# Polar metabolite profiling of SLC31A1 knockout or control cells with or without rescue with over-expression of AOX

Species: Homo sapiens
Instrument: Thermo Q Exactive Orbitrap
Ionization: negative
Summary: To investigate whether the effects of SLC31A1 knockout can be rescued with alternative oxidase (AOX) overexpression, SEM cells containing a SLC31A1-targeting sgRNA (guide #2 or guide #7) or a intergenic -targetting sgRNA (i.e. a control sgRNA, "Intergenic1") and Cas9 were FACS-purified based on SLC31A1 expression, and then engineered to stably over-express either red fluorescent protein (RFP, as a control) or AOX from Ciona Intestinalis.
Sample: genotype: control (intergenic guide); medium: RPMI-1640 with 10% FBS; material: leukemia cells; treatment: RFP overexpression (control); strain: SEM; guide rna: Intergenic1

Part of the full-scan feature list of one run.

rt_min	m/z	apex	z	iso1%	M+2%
17.96	652.792	2.3e6	-	-	-
17.96	394.966	1.8e6	-	-	-
17.99	203.987	2.4e6	-	-	-
17.99	184.968	1.6e6	-	-	-
18.03	96.988	1.6e6	-	-	-
18.06	80.012	2.9e6	-	-	-
18.21	80.012	2.1e6	-	-	-
18.28	350.871	3.8e6	1	4	6
18.28	416.843	3.7e6	-	-	-
18.28	94.981	3.4e6	-	-	-
18.28	456.835	2.0e6	1	5	-
18.28	80.012	1.6e6	-	-	-
18.30	310.878	5.1e6	-	-	-
18.33	244.906	7.1e6	-	-	-
18.38	204.914	8.2e6	-	-	-
18.38	178.934	4.6e6	-	-	-
18.38	138.942	3.6e6	-	-	-
18.38	366.845	1.5e6	-	-	-
18.43	260.880	2.5e6	-	-	-
18.43	326.852	2.0e6	1	5	15
18.46	220.888	3.6e6	1	3	16
18.46	116.960	3.2e6	-	-	-
18.48	182.932	2.4e6	1	3	-
19.36	94.981	2.8e6	-	-	-
19.72	94.981	2.7e6	-	-	-
